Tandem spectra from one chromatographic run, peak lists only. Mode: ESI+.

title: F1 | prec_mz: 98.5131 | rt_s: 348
         m/z       height
-------------------------
      87.006          100
      88.004           11
      96.009           85
END

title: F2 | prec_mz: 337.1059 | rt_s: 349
         m/z       height
-------------------------
     119.002           10
     121.105           13
     128.988           11
     142.067            8
     148.040           19
     165.994           13
     172.015           12
     183.012            9
     185.132            9
     187.062           11
     187.109           12
     195.018           14
     195.062            8
     200.030           10
     200.087           11
     202.972            9
     221.035           21
     221.124            9
     224.915           10
     225.043            7
     227.098           10
     230.950            8
     239.031           11
     241.042            9
     248.118           10
     262.987           11
     279.119            8
     289.056            8
     290.963            8
     292.905           12
     299.019           11
     312.015           12
     332.214           10
     335.106           11
     335.206           19
     337.103          100
END

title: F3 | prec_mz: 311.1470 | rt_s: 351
         m/z       height
-------------------------
      81.072           13
      85.031            9
      93.066           14
      98.977            9
     118.063            9
     121.039           13
     123.078           11
     130.997            8
     139.031           10
     140.051            9
     144.077            8
     163.076           10
     165.059           11
     171.010           10
     177.093            7
     181.089           12
     185.072           14
     195.052           14
     195.069           11
     197.109           20
     208.970           13
     230.144           15
     237.115           11
     238.040            9
     238.088            9
     243.087           10
     256.044           10
     263.850           15
     268.989           12
     269.125           11
     270.121           13
     277.089           10
     291.200           13
     292.022           10
     309.140           19
     311.148          100
END

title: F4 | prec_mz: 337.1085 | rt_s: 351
         m/z       height
-------------------------
     107.090            7
     111.081            9
     126.988           13
     130.048            7
     142.946            9
     152.015            6
     153.132           14
     158.108           11
     168.956            8
     188.113            8
     194.077            8
     197.050           10
     199.072            9
     230.910            8
     242.922            9
     247.979           10
     278.969            7
     279.940            7
     281.038            9
     283.081            7
     289.986           13
     290.875            6
     291.093            8
     295.012            7
     297.099            7
     297.189            9
     300.128            9
     314.039            9
     314.864           10
     315.179            7
     319.190           16
     320.922            8
     326.052            7
     331.224           16
     335.140            8
     337.108          100
END

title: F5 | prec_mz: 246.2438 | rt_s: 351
         m/z       height
-------------------------
     106.090            7
     139.078           12
     139.111           11
     141.092            6
     155.106           11
     158.106           14
     164.961            4
     167.993            7
     172.061            7
     177.010            6
     188.029            8
     191.146            5
     201.092            7
     201.130            6
     203.863           13
     204.954            7
     214.948           12
     219.072            7
     222.970            7
     225.000           10
     228.088            8
     228.232            8
     237.146            4
     246.242          100
END

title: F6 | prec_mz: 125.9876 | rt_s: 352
         m/z       height
-------------------------
      75.011            8
      84.961          100
      85.051            3
      97.032            9
      97.992            8
      99.932            7
     101.948            6
     102.971           11
     102.992           11
     106.023            7
     116.968            7
     116.984            9
     119.000            5
     120.983            9
     124.034            8
     124.160           11
END

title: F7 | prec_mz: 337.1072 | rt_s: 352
         m/z       height
-------------------------
     107.068           12
     130.048            9
     149.012           11
     154.950            8
     174.962           13
     177.089           13
     179.901            8
     185.000            9
     187.159           14
     193.002            7
     193.100           13
     195.037            7
     212.065           11
     213.919            7
     223.098           10
     227.057           11
     231.995            7
     232.967           22
     237.049           19
     238.990            9
     242.055           10
     257.983            7
     259.054           11
     275.163            7
     279.036            7
     284.089           11
     302.136           10
     307.949            9
     313.084           12
     313.210            9
     327.036           16
     331.216            7
     332.862           16
     335.155            7
     335.194            9
     337.107          100
END

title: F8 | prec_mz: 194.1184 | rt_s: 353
         m/z       height
-------------------------
     107.960           21
     108.035           16
     119.078           14
     128.990           18
     134.968           12
     135.047           31
     138.068           19
     139.007           14
     151.952           28
     158.018           13
     162.048           14
     167.086           16
     169.962           18
     170.969           18
     171.010           15
     177.138           12
     185.977           11
     194.115          100
END

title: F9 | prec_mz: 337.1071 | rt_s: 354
         m/z       height
-------------------------
     107.093            9
     136.932           12
     143.000            9
     144.989            7
     149.054            8
     153.022            9
     159.950            8
     160.089           10
     173.897           14
     175.036            7
     180.981            9
     195.098            9
     205.953            9
     211.065            8
     224.975            9
     229.061            7
     231.037            9
     233.070           10
     256.926            9
     264.897            9
     269.009            7
     269.089            8
     272.952           10
     275.072           11
     276.896            8
     281.165            8
     289.089           10
     295.993           11
     298.025            9
     312.953            9
     313.210            9
     318.151           11
     319.154            8
     335.189           16
     335.222           14
     337.106          100
END

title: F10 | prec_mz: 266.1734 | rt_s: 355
         m/z       height
-------------------------
      84.960            5
      97.101            4
     112.082            4
     115.007            8
     126.975            4
     127.076            5
     136.931            7
     139.079            8
     145.065            5
     161.088            7
     176.043            5
     177.003            7
     184.998            4
     185.058            4
     185.839            5
     189.094            7
     191.027            4
     192.990            6
     195.057            6
     197.005            5
     202.112            6
     207.128            5
     208.970            9
     209.039            6
     210.882            6
     211.014            5
     213.035            5
     219.087            4
     221.152            5
     230.974            5
     234.138            5
     249.116            4
     252.974            8
     253.098            9
     254.109            9
     266.173          100
END

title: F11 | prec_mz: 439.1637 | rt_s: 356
         m/z       height
-------------------------
     113.033            2
     123.076            3
     139.009            4
     153.025            3
     157.016            4
     164.986           36
     173.976            2
     179.073            2
     182.996           37
     183.997            5
     197.011            2
     201.006           40
     202.013            4
     219.018           20
     220.025            2
     231.103            3
     237.032            3
     238.953            5
     239.059           32
     239.162            4
     240.063            3
     240.109            3
     241.062            3
     245.076            2
     257.069           33
     258.078            6
     259.084            2
     275.080           77
     276.081           10
     277.086            3
     293.089            6
     346.973            2
     348.119            2
     382.998            3
     383.102            3
     439.167          100
END

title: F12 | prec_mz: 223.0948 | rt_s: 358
         m/z       height
-------------------------
      95.050            1
     109.104            2
     139.009            1
     141.047            1
     141.959            1
     145.065            1
     146.975            1
     151.004            1
     155.002            1
     158.051            2
     164.986            6
     165.097            1
     177.024            2
     177.091            1
     181.084            2
     182.064            2
     182.953            1
     182.997            7
     186.055            1
     198.011            1
     201.007           15
     201.047            1
     202.018            2
     207.027            1
     207.062            1
     219.018           19
     220.020            2
     223.095          100
END

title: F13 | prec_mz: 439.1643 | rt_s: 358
         m/z       height
-------------------------
     102.974            9
     138.101           12
     164.985           39
     165.993           17
     182.997           14
     189.020            8
     219.020           26
     223.090           17
     232.226            7
     237.109           19
     237.143            8
     239.060           19
     242.081            7
     254.947            8
     257.069           34
     258.069            7
     259.075           10
     264.095            7
     264.992            8
     275.079           40
     277.085           13
     292.926           15
     293.057            7
     293.090           14
     327.109            9
     331.223            9
     350.007            7
     357.078            9
     363.216            8
     383.089            7
     387.032            8
     394.051            7
     396.071            7
     417.014           10
     421.143            8
     439.163          100
END

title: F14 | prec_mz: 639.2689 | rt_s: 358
         m/z       height
-------------------------
      87.048            7
      89.061           12
     164.984            8
     174.122            6
     182.997           21
     187.944            8
     224.960            6
     237.033            6
     239.067           12
     257.071           30
     275.082           30
     282.976            7
     293.086           15
     295.151            6
     316.032            8
     328.991            6
     337.103            6
     351.303            6
     352.182            6
     417.365            7
     432.933            8
     439.163          100
     439.944           10
     440.165           23
     441.147            7
     441.177            9
     452.723           10
     457.175           15
     458.182           12
     500.966            7
     514.987            8
     531.769            5
     579.086           11
     585.152            6
     594.192            6
     610.042            8
END

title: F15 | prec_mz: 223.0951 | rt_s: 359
         m/z       height
-------------------------
      85.104            3
     119.147            3
     120.915            3
     123.081            4
     125.006            5
     131.931            3
     137.974            3
     139.929            4
     139.964            3
     140.012            3
     141.922            5
     142.919            3
     146.921            5
     159.970            3
     164.988            5
     165.042            5
     165.089            6
     165.988            4
     174.951            3
     181.088            5
     182.086            3
     182.951            8
     182.996           11
     189.054            3
     191.000            4
     192.879            4
     196.010            3
     198.998            3
     200.979           10
     201.006           21
     201.165            3
     205.085            3
     205.160            4
     207.036            6
     219.017           10
     223.095          100
END

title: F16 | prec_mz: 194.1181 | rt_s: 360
         m/z       height
-------------------------
      84.962            7
     102.986           10
     107.959           26
     109.959           15
     112.992           10
     124.972           12
     135.005           10
     135.042            9
     136.931            8
     138.069           11
     142.018            9
     146.063           14
     149.011            9
     149.035            8
     150.970           14
     151.947           14
     152.951            9
     153.949           11
     157.068           15
     165.008            9
     167.072           14
     170.923           15
     170.983           16
     175.990           15
     194.115          100
END

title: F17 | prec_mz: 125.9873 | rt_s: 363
         m/z       height
-------------------------
      84.961          100
      86.930            6
      97.992            5
      99.044            4
     100.993           14
     101.034            8
     102.970            6
     105.025           11
     113.032            9
     115.961            6
END

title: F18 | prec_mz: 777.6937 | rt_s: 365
         m/z       height
-------------------------
     117.057           14
     177.138            7
     195.118            8
     259.956            7
     294.960            9
     311.997            7
     323.962           15
     349.968           12
     350.977            8
     351.960            7
     356.941            8
     365.257            7
     379.957           12
     401.179            7
     406.840            7
     427.005           10
     448.860            9
     463.048            9
     471.233            7
     481.255           10
     604.784           10
     618.953            8
     622.938            8
     661.018           10
     668.814            8
     693.988           29
     714.375            8
     720.403            8
     722.418            7
     731.684          100
     732.688           15
     733.709            7
     759.270            9
     762.573            9
     772.908            9
     777.697           26
END

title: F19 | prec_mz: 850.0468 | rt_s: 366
         m/z       height
-------------------------
      89.062            6
     114.083            4
     123.996            4
     175.992            4
     177.114            5
     181.093            4
     182.970            4
     201.115            5
     212.911            4
     227.929            7
     232.865            4
     243.121            5
     245.934            6
     290.107            4
     328.979            4
     357.940            6
     415.254            5
     439.993            4
     471.945            4
     475.013            4
     482.263            4
     518.895            4
     541.969            5
     567.156            5
     573.228            5
     675.966            7
     695.990            6
     722.202            4
     807.999          100
     808.767            4
     809.003           20
     810.005           12
     810.248            4
     831.448            4
     841.107            5
     850.040           18
END

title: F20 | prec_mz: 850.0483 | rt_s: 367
         m/z       height
-------------------------
     161.951            4
     175.989            7
     177.112            5
     182.977            5
     186.033            4
     212.913            5
     225.934            4
     262.939            4
     273.048            4
     297.936            5
     299.935            8
     315.162            4
     318.874            5
     319.930            4
     346.874            4
     375.405            4
     443.147            7
     445.074            5
     452.019            4
     471.950            7
     524.206            5
     544.954            4
     568.259            4
     669.093            4
     675.979            7
     710.954            5
     711.826            5
     747.350            4
     777.056            5
     777.624            5
     801.824            5
     807.999          100
     808.887            4
     808.992           20
     810.009            7
     850.047           18
END

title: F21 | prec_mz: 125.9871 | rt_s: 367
         m/z       height
-------------------------
      84.042            8
      84.961          100
      85.963            8
      98.899            6
      99.044            6
     102.970           29
     110.984            7
     113.028           14
     116.974            7
END

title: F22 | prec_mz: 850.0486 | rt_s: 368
         m/z       height
-------------------------
      99.046            6
     154.990            5
     164.920            5
     192.888            5
     212.914            8
     221.146            4
     227.926            7
     236.965           17
     246.924            4
     254.915            5
     279.938            5
     289.140            5
     319.934            5
     338.728            4
     344.931            4
     351.062            5
     357.957            4
     377.793            5
     380.881            6
     424.966            4
     432.683            5
     452.971            5
     543.964            5
     551.052            5
     592.016            4
     613.411            5
     651.006            7
     651.664            5
     676.000            9
     682.038            6
     771.470            5
     784.848            5
     807.902           11
     808.000          100
     809.016           29
     842.385            6
END

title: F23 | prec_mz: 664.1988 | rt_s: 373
         m/z       height
-------------------------
     111.082           16
     122.955           17
     143.114           14
     205.101           18
     212.895           14
     226.911           20
     230.158           14
     241.958           14
     285.101           14
     333.907           17
     360.707           21
     373.012           15
     394.907           15
     402.931           14
     423.067           19
     432.108           14
     500.145           18
     501.125           15
     518.941           19
     524.122           16
     530.244           17
     544.645           20
     552.137           15
     555.497           16
     559.141           32
     572.888           16
     579.105           15
     590.164           19
     619.169           17
     622.858           15
     624.169           14
     633.192           22
     647.156           16
     650.179           23
     662.184           16
     664.198          100
END

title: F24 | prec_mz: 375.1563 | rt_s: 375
         m/z       height
-------------------------
     131.005           10
     142.943           10
     148.001           13
     149.058           13
     156.972           11
     166.086           22
     176.123           11
     183.065           17
     187.098           15
     197.107           15
     207.070           12
     208.137           10
     213.100           25
     222.016           11
     227.119           11
     241.094           26
     246.933           12
     259.072           12
     259.112           11
     265.009           11
     272.118           17
     273.124           29
     287.141           10
     291.109           11
     299.171           10
     308.868           10
     313.204           19
     327.092           12
     332.147           26
     333.143           14
     336.043           15
     341.249           30
     344.004           11
     347.158           43
     348.167           10
     375.154          100
END

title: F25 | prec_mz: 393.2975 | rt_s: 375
         m/z       height
-------------------------
      98.066           11
      99.118           24
     137.100           11
     149.021           22
     166.033           15
     174.997            9
     179.035           13
     189.015            9
     191.938           10
     192.884           10
     201.078            9
     209.010            9
     209.027            9
     214.956            9
     222.971            8
     229.166           10
     248.063            9
     255.099           12
     261.082            9
     267.134           13
     274.089            9
     275.065           16
     313.086            9
     326.129           10
     327.080           17
     332.848            9
     336.937           10
     341.174           14
     351.092           12
     352.097            9
     352.164           12
     355.907           14
     358.113           12
     367.019            9
     371.165           11
     393.294          100
END

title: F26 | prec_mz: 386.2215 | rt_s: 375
         m/z       height
-------------------------
     101.060           13
     118.004           19
     127.111           13
     129.056           11
     131.000           12
     136.993           11
     147.038           13
     199.022           14
     201.080           42
     219.015           11
     219.092           86
     229.075           11
     237.102          100
     241.973           12
     257.991           12
     260.112           12
     261.116           23
     264.110           11
     266.081           11
     276.084           15
     278.129           26
     279.124           62
     287.091           28
     295.049           10
     299.192           14
     301.142           18
     325.975           15
     343.157           36
     345.190           14
     349.130           11
     361.162           32
     362.168           15
     363.206           57
     364.222           11
     364.955           14
     380.183           16
END

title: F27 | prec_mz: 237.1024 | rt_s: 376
         m/z       height
-------------------------
      93.958           73
      95.086           52
      98.985           64
      99.084           47
     105.069           73
     109.062           42
     115.982           47
     116.998           58
     136.901          100
     139.072           59
     141.059           52
     150.964           55
     153.089           41
     157.016           64
     158.035           27
     159.120           52
     163.136           45
     168.947           47
     176.022           64
     177.124           42
     178.126           62
     183.076           53
     183.099           72
     183.131           50
     196.987           31
     197.012           44
     201.005           45
     201.084           50
     203.018           78
     204.060           62
     209.150           56
     215.055           47
     227.117           56
END

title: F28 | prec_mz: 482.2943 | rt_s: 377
         m/z       height
-------------------------
      81.070            9
      97.065            9
     123.078           13
     126.025           17
     137.063           10
     145.107           11
     161.135           10
     163.111           11
     173.130           10
     174.996            9
     188.983           10
     193.998           11
     201.158           19
     203.061           17
     208.068           24
     220.956           10
     222.012           11
     229.038           13
     230.202           16
     238.905           10
     257.069           10
     285.083           10
     289.129           10
     311.118           10
     311.242           15
     321.261           10
     335.876           10
     339.273           16
     346.860           11
     351.049           13
     372.754           10
     437.215           13
     460.758           14
     464.283          100
     465.285           34
     480.659           17
END

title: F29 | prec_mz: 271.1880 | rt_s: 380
         m/z       height
-------------------------
      76.041           27
     109.066           19
     113.061           14
     118.946           19
     123.043           31
     123.116           18
     126.022           15
     136.927           12
     139.040           14
     156.969           15
     161.099           19
     165.127           24
     166.965           13
     167.031           12
     170.078           18
     179.140           14
     181.086           32
     184.073           12
     201.079           14
     208.049           13
     208.174           13
     210.966           31
     211.090           12
     219.090           50
     225.146           38
     235.084           12
     236.917           13
     237.104           29
     237.154           13
     238.095           12
     242.139           15
     247.084           19
     254.177           35
     255.123           12
     255.168           13
     271.190          100
END

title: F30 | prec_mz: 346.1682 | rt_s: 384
         m/z       height
-------------------------
      97.065            8
      98.070            4
     101.062            6
     107.052            3
     107.085            3
     109.067            3
     110.072            5
     123.080            4
     126.022            3
     136.922            3
     149.102            3
     151.112            4
     169.083            3
     174.943            5
     179.089            5
     179.143          100
     180.149           17
     207.002            6
     209.989            4
     221.152            3
     225.101            4
     230.095            3
     233.048            4
     241.121            4
     248.970            3
     256.149            3
     257.022            4
     286.995            3
     288.163            3
     296.297            3
     297.164            3
     300.213            4
     301.076            5
     326.965            4
     344.188            6
     346.167           83
END

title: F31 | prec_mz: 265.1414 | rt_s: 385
         m/z       height
-------------------------
     109.103            7
     113.986            7
     120.995            7
     130.049           14
     130.999            7
     144.000            7
     148.125           11
     153.971            6
     158.004            9
     161.010            8
     161.898           10
     164.018            6
     179.038            6
     181.019            7
     184.102           10
     187.061           11
     189.073           11
     189.093            7
     195.111            6
     201.081            4
     205.080            6
     207.101            9
     211.970           11
     219.096            5
     223.087            6
     225.041            5
     227.061            7
     237.100           25
     246.011            9
     247.048            7
     249.150            7
     255.041            5
     260.128            5
     261.002            7
     265.143          100
END

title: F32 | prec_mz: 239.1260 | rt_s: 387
         m/z       height
-------------------------
      78.956            4
      91.058            4
     101.062            5
     105.076            4
     123.083            3
     125.099            3
     129.963            3
     129.994            5
     139.114            3
     147.076            4
     151.999            3
     155.037            3
     155.070            3
     156.954            4
     158.051            4
     165.093            3
     170.976            3
     176.142            4
     178.120            3
     181.126            4
     185.061            4
     193.011            3
     193.116            3
     193.157            4
     194.163            4
     195.021            3
     198.873            3
     199.031            7
     205.196            5
     206.124            4
     217.038           18
     221.038            4
     221.158           14
     222.159            4
     235.048            6
     239.125          100
END

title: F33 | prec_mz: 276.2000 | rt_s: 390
         m/z       height
-------------------------
      99.083            4
      99.985            5
     111.079            5
     121.101           16
     124.020            5
     129.086            5
     131.001            5
     139.112            5
     147.014            5
     149.036            5
     155.100            5
     156.988            6
     163.070            5
     163.147           11
     175.034            5
     177.089            5
     181.056            6
     181.163           19
     193.010            8
     205.086            6
     206.031            6
     211.944            5
     213.923            5
     217.125            6
     224.081            5
     236.941            5
     236.983            7
     246.986            5
     252.039            5
     253.103            5
     255.050           10
     258.200            5
     259.045            6
     259.174          100
     262.906            7
     276.196           11
END

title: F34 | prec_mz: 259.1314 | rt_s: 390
         m/z       height
-------------------------
      81.073           14
      97.066           13
     105.037           15
     121.067           13
     127.080           21
     131.001            9
     149.011            8
     154.969           14
     164.964           11
     169.125            9
     172.949           36
     175.986           16
     178.024           12
     181.161           12
     181.943            5
     187.149           11
     191.015           12
     192.877           16
     197.059           21
     199.024           17
     203.007           16
     207.154           15
     213.972           11
     215.035           14
     223.045            5
     224.054           14
     225.085           12
     237.049            8
     238.001           10
     239.831           20
     242.243           12
     255.052           30
     259.131          100
END

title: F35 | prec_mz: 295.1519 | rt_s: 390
         m/z       height
-------------------------
      84.961            8
      99.047           12
     112.923            5
     140.996            9
     145.100            9
     155.089           12
     161.133            7
     166.983           10
     169.079            6
     174.876            9
     178.077            8
     203.189           10
     206.035            8
     212.021            8
     223.104            5
     235.092           10
     235.134            5
     235.154            9
     237.022            8
     238.085           11
     238.996           11
     239.230            5
     241.112           15
     250.077            9
     251.945            8
     255.091            6
     265.064            9
     270.147            9
     278.141           11
     293.002           13
     293.133            7
     293.170            8
     295.153          100
END

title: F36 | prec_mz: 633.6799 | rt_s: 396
         m/z       height
-------------------------
      82.977           26
     151.033           27
     157.087           26
     216.970           31
     255.096           27
     271.149           25
     283.147           25
     287.682           33
     315.930           31
     325.038           26
     333.152           27
     371.118           46
     399.187           24
     445.945           25
     457.124           34
     459.126           47
     460.118           24
     470.102           24
     472.137           44
     482.868           27
     491.108           29
     515.143           41
     518.140           61
     519.140           88
     520.857           33
     529.495           26
     531.150           69
     544.162           26
     545.122           30
     590.177           38
     591.148           33
     594.609           25
     603.173           46
     603.672           40
     604.668           32
     633.673          100
END

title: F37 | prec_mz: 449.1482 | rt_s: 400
         m/z       height
-------------------------
      83.050            7
     125.094            5
     163.016            9
     164.016            4
     175.013            6
     187.147            4
     189.101            4
     197.015            7
     199.077            4
     216.868            4
     225.105            4
     227.044            6
     240.109            4
     243.079            5
     250.918            5
     251.881            4
     257.121            4
     279.921            5
     295.102            5
     318.988            4
     337.024           57
     338.030           12
     356.074            5
     369.869            5
     371.063            4
     377.116            4
     389.046            4
     393.086          100
     394.094           25
     395.083            5
     395.115            4
     411.029            6
     411.115            4
     423.881            4
     433.210            5
     449.147           28
END

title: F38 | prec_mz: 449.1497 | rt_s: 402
         m/z       height
-------------------------
     130.078           17
     141.958           22
     149.021           13
     160.977           18
     163.021           20
     164.868           13
     164.922           14
     172.039           14
     195.145           14
     218.089           17
     218.938           16
     220.011           13
     223.043           13
     237.100           13
     267.128           20
     279.147           16
     283.110           17
     291.187           15
     312.951           22
     319.964           20
     329.093           15
     337.023           21
     352.142           15
     357.850           14
     368.967           13
     386.022           14
     389.233           13
     393.088          100
     394.087           15
     394.438           17
     395.098           24
     404.969           22
     414.950           15
     419.123           15
     420.209           16
     422.115           20
END

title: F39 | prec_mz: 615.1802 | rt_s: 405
         m/z       height
-------------------------
     111.078            3
     195.065            3
     197.044            3
     202.993            2
     246.930            3
     261.955            3
     279.925            3
     279.957            4
     296.129            2
     310.789            2
     318.153            3
     349.132            3
     357.282            3
     385.160            2
     387.043            2
     398.924            3
     400.767            3
     418.932            3
     432.080            4
     458.229            3
     467.096            5
     482.127           11
     494.219            3
     496.137            7
     497.151           29
     498.158            9
     500.130            3
     507.593            3
     512.166            3
     541.142            4
     556.171           15
     557.163            8
     566.252            3
     596.254            3
     598.543            3
     615.178          100
END

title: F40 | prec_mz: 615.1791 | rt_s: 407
         m/z       height
-------------------------
     124.086           10
     139.042           10
     216.004           10
     223.097           11
     229.900           11
     240.132           10
     242.799           10
     267.120           14
     269.104            9
     301.113           10
     303.939           11
     338.206            9
     375.260           12
     376.975           13
     399.125            9
     406.915           14
     430.875           12
     440.120           10
     457.169           12
     457.522           12
     477.072           10
     481.012           10
     481.142           10
     496.147           36
     497.156           56
     498.122           11
     511.162           18
     513.140           10
     530.617           12
     538.138            9
     541.144           19
     556.166           55
     559.141           10
     612.202           11
     612.250           13
     615.186          100
END

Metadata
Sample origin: Mus musculus
Acquired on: maXis 4G
Preparation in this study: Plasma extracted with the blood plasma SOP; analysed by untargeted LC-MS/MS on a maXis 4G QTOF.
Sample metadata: group: germ-free mouse
Study: Nobel twin study blood plasma
